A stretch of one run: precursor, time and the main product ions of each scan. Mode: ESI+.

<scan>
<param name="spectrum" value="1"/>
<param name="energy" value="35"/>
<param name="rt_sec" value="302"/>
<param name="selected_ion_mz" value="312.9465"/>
<mz>177.0540 204.0996 241.1270 267.1609 268.9601 271.7409 284.7560 291.9634 294.2790 295.2067</mz>
<intensity>780 763 353 642 386 644 220 380 413 999</intensity>
</scan>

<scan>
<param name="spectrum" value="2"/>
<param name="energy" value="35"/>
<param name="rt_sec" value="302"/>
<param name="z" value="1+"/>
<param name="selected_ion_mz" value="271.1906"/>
<mz>216.0595 224.7938 229.2489 230.0061 244.1207 247.7380 249.2829 250.2295 253.0261 262.0645</mz>
<intensity>38 137 115 999 37 65 47 67 133 55</intensity>
</scan>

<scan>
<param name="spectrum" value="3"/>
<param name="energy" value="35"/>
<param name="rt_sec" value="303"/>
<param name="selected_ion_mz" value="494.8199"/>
<mz>422.9662 435.3595 453.7573 470.8055 471.4391 476.3687 477.1903 483.0343 485.0526 486.0424</mz>
<intensity>20 34 999 59 105 88 39 27 83 51</intensity>
</scan>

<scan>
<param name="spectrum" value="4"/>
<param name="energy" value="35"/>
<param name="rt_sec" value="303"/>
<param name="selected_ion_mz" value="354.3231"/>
<mz>295.3136 313.0901 313.8402 331.0583 333.2732 344.8667</mz>
<intensity>27 999 24 322 38 27</intensity>
</scan>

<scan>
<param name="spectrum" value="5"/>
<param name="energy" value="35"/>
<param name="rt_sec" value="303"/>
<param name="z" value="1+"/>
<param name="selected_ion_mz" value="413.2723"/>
<mz>227.1924 301.2785 367.1121 368.9680 372.2462 383.9372 390.3382 395.3137 398.9032 406.0579</mz>
<intensity>314 709 283 292 222 218 202 999 442 213</intensity>
</scan>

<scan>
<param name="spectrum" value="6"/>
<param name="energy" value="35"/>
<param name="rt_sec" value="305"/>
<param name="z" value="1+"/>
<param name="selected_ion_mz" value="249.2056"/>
<mz>100.9267 114.9579 116.8499 132.9536 172.9588 174.9476 193.0719 203.0057 220.8228 230.9739</mz>
<intensity>63 290 151 24 999 99 33 106 44 84</intensity>
</scan>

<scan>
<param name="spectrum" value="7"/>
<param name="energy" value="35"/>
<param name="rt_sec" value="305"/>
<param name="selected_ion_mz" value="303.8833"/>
<mz>218.8055 257.1279 262.7861 280.8371 283.2334 285.0388 292.0699</mz>
<intensity>48 27 999 185 939 33 273</intensity>
</scan>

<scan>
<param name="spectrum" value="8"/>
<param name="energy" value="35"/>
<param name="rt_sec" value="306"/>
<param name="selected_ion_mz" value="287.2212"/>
<mz>161.1209 174.8871 176.9848 199.1603 231.2426 241.1010 245.9349 258.8655 269.2740 274.9688</mz>
<intensity>250 270 349 351 266 363 909 270 999 231</intensity>
</scan>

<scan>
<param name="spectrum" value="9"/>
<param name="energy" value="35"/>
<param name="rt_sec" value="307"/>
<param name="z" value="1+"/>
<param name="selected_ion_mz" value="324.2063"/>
<mz>212.1421 268.1255</mz>
<intensity>35 999</intensity>
</scan>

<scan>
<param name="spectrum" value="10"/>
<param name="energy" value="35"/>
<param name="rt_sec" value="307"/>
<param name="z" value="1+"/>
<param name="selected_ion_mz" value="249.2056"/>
<mz>100.9783 115.0545 116.8971 173.1101 174.9346 191.1398 193.0388 203.0774 221.0130 231.0231</mz>
<intensity>84 331 158 999 101 22 34 130 35 104</intensity>
</scan>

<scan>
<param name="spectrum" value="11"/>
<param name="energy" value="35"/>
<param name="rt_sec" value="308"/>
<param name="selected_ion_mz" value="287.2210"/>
<mz>125.0716 149.0289 163.1647 174.9635 198.9904 223.0699 224.9750 245.9550 259.3148 269.2545</mz>
<intensity>277 146 316 286 215 197 269 519 147 999</intensity>
</scan>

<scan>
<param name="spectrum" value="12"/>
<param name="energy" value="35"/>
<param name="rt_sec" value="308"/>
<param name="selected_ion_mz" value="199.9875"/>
<mz>111.0584 158.9516 182.0307</mz>
<intensity>25 999 27</intensity>
</scan>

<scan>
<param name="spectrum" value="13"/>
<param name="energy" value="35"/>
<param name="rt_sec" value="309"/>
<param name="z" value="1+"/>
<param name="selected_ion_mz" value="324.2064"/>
<mz>212.0607 268.1390</mz>
<intensity>33 999</intensity>
</scan>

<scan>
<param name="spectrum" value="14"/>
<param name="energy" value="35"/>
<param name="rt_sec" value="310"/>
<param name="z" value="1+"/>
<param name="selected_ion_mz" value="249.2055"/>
<mz>114.8957 117.0186 172.9355 174.9884 192.9626 203.0351 220.8818 230.9849</mz>
<intensity>279 132 999 72 28 113 33 107</intensity>
</scan>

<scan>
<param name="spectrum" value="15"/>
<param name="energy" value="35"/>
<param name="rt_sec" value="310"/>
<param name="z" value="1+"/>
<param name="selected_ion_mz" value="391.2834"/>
<mz>148.9718 150.0495 167.0443 168.0736 261.7528 278.9504 279.8447 347.2802 351.1037</mz>
<intensity>999 620 268 84 101 118 284 28 70</intensity>
</scan>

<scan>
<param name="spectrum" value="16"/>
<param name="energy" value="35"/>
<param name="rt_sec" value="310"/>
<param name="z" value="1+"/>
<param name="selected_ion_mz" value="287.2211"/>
<mz>161.0149 162.9540 203.0941 215.1494 224.9361 231.2168 240.9371 245.1308 245.9611 269.1374</mz>
<intensity>250 258 181 262 212 280 256 213 341 999</intensity>
</scan>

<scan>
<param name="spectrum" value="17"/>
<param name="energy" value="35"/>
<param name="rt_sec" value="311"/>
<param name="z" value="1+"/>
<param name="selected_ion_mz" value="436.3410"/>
<mz>148.9902 279.0121 390.9817 417.8966</mz>
<intensity>31 21 999 29</intensity>
</scan>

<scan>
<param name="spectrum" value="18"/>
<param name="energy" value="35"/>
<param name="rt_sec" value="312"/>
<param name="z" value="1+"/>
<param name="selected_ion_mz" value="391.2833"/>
<mz>148.9104 150.0022 166.8703 167.9875 260.0425 260.8718 278.9356 280.0264 351.0273 374.2069</mz>
<intensity>999 357 225 99 45 86 182 299 76 34</intensity>
</scan>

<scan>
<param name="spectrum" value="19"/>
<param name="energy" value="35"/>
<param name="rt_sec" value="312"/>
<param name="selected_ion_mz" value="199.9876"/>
<mz>158.9231 182.1352</mz>
<intensity>999 21</intensity>
</scan>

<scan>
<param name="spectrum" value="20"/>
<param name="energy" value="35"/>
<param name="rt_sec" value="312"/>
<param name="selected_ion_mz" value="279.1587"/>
<mz>148.9894 160.9685 167.0086 193.0835 204.1476 204.9392 221.0690 233.0178 251.2772 261.1366</mz>
<intensity>347 33 114 33 105 999 38 53 23 95</intensity>
</scan>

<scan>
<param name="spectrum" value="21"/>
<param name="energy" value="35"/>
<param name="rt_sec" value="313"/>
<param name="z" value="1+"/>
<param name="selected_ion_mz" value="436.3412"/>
<mz>148.9084 260.2817 279.1371 391.1948 413.0161</mz>
<intensity>66 24 23 999 21</intensity>
</scan>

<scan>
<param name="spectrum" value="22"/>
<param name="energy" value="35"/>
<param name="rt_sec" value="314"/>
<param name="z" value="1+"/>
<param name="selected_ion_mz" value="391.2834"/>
<mz>148.9082 149.9906 166.9664 168.0663 261.1515 278.8757 279.9206 350.9615 372.1935 374.2494</mz>
<intensity>999 629 242 74 71 114 304 47 51 58</intensity>
</scan>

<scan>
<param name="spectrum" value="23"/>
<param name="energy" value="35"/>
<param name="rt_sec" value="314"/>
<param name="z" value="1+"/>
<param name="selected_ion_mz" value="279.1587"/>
<mz>149.0254 167.0280 204.2329 204.9619 221.2039 223.1155 237.2779 238.0848 243.2060 261.1973</mz>
<intensity>354 138 87 999 37 38 37 29 30 183</intensity>
</scan>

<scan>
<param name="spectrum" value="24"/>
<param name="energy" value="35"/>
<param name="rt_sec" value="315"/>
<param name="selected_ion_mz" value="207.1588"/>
<mz>88.9416 132.9671 145.0606 151.0697 161.0307 179.0089 189.0985</mz>
<intensity>230 581 304 999 24 24 74</intensity>
</scan>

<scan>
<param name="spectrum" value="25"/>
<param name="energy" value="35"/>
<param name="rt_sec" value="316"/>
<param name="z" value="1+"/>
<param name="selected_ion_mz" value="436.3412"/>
<mz>148.9711 260.1259 391.0011</mz>
<intensity>26 22 999</intensity>
</scan>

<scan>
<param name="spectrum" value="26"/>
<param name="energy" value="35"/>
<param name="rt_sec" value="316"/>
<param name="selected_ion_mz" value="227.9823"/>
<mz>109.0152 186.8364 191.1945 209.1416 209.9723</mz>
<intensity>22 999 31 33 32</intensity>
</scan>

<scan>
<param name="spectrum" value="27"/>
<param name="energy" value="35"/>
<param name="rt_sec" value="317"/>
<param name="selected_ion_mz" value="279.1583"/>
<mz>149.0503 166.9073 203.1475 204.8692 221.1851 238.1296 243.1578 261.1800</mz>
<intensity>227 136 26 999 38 25 41 96</intensity>
</scan>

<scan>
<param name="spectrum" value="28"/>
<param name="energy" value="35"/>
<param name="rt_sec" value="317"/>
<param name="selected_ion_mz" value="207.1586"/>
<mz>88.9753 106.9406 119.0922 133.0411 144.9870 150.9788 161.0496 165.9913 178.8937 189.0536</mz>
<intensity>261 28 25 479 323 999 25 22 29 101</intensity>
</scan>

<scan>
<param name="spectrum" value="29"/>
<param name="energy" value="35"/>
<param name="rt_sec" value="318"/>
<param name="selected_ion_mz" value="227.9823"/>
<mz>186.9609 191.0983 209.0614 210.0647 211.1424</mz>
<intensity>999 20 35 28 25</intensity>
</scan>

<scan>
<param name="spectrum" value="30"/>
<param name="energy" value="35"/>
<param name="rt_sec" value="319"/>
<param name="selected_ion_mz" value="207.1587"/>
<mz>88.9634 106.9290 119.1059 132.9705 144.9701 151.0605 160.8779 189.0383</mz>
<intensity>268 29 20 530 359 999 42 81</intensity>
</scan>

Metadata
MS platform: LTQ-FT (Thermo Fisher Scientific)
Sample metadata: blank or medium control
Dataset: LC-MS analysis of parsley
